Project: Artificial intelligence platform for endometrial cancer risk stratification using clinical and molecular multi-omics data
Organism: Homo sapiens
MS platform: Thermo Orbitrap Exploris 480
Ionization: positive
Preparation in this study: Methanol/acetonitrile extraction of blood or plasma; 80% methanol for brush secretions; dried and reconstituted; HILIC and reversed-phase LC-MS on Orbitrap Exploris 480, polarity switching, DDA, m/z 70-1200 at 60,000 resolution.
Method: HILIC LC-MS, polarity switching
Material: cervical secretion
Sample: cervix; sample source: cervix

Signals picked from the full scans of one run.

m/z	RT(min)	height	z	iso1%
490.410	0.57	2.3e6	-	-
209.154	0.57	2.0e6	-	-
177.127	0.57	2.0e6	-	-
159.117	0.57	1.8e6	-	-
592.492	0.57	1.8e6	-	-
393.320	0.57	1.6e6	-	-
145.101	0.57	1.5e6	-	-
106.065	0.57	1.2e6	-	-
507.439	0.58	4.4e6	-	-
133.101	0.58	3.4e6	-	-
249.222	0.58	3.4e6	-	-
488.300	0.58	3.2e6	-	-
368.300	0.58	2.9e6	-	-
485.347	0.58	2.7e6	-	-
548.452	0.58	2.6e6	-	-
196.170	0.58	2.5e6	-	-
396.332	0.58	2.4e6	-	-
479.394	0.58	2.1e6	-	-
253.215	0.58	2.1e6	-	-
570.413	0.58	1.9e6	-	-
189.164	0.58	1.7e6	-	-
179.107	0.58	1.7e6	-	-
606.493	0.58	1.5e6	-	-
282.243	0.58	1.0e6	-	-
175.148	0.59	4.4e6	-	-
279.170	0.59	4.1e6	-	-
97.065	0.59	3.1e6	-	-
336.230	0.59	2.9e6	-	-
351.274	0.59	2.6e6	-	-
271.152	0.59	2.4e6	-	-
473.344	0.59	2.3e6	-	-
163.112	0.59	2.2e6	-	-
226.217	0.59	2.1e6	-	-
248.201	0.59	2.1e6	-	-
244.227	0.59	2.0e6	-	-
211.169	0.59	1.9e6	-	-
103.054	0.59	1.3e6	-	-
168.138	0.59	1.3e6	-	-
333.290	0.59	1.2e6	-	-
115.075	0.60	4.5e6	-	-
454.373	0.60	4.5e6	-	-
568.478	0.60	4.3e6	-	-
616.463	0.60	4.2e6	-	-
224.187	0.60	4.1e6	-	-
576.499	0.60	3.5e6	-	-
193.159	0.60	3.3e6	-	-
429.190	0.60	3.1e6	-	-
305.258	0.60	2.9e6	-	-
506.441	0.60	2.8e6	-	-
529.373	0.60	2.6e6	-	-
609.520	0.60	2.5e6	-	-
219.211	0.60	2.2e6	-	-
361.273	0.60	2.1e6	-	-
559.518	0.60	1.9e6	-	-
575.514	0.60	1.8e6	-	-
593.524	0.60	1.6e6	-	-
165.164	0.60	1.3e6	-	-
112.076	0.60	1.2e6	-	-
173.117	0.60	1.1e6	-	-
547.361	0.61	3.6e6	-	-
290.284	0.61	3.4e6	-	-
363.289	0.61	2.9e6	-	-
256.191	0.61	2.5e6	-	-
214.180	0.61	2.4e6	-	-
122.096	0.61	2.3e6	-	-
607.503	0.61	2.1e6	-	-
210.185	0.61	2.0e6	-	-
209.117	0.61	1.9e6	-	-
621.483	0.61	1.7e6	-	-
182.154	0.61	1.5e6	-	-
104.053	0.61	1.4e6	-	-
387.289	0.61	1.4e6	-	-
359.327	0.61	1.4e6	-	-
494.802	0.61	1.2e6	-	-
628.454	0.61	1.1e6	-	-
431.294	0.62	4.0e6	-	-
465.280	0.62	4.0e6	2	79
929.552	0.62	3.6e6	1	65
505.337	0.62	3.4e6	1	33
641.510	0.62	2.9e6	-	-
125.096	0.62	2.7e6	-	-
291.216	0.62	2.4e6	-	-
591.509	0.62	2.1e6	-	-
184.133	0.62	1.9e6	-	-
231.211	0.62	1.3e6	-	-
350.209	0.62	1.2e6	-	-
476.395	0.62	1.2e6	-	-
99.081	0.62	1.1e6	-	-
598.488	0.63	4.4e6	1	31
591.387	0.63	4.1e6	-	-
623.500	0.63	3.6e6	1	43
371.227	0.63	3.4e6	-	-
188.128	0.63	3.1e6	-	-
124.112	0.63	2.9e6	-	-
594.493	0.63	2.7e6	-	-
186.149	0.63	2.7e6	-	-
80.050	0.63	2.6e6	-	-
318.181	0.63	2.5e6	-	-
128.107	0.63	2.2e6	-	-
226.144	0.63	2.2e6	-	-
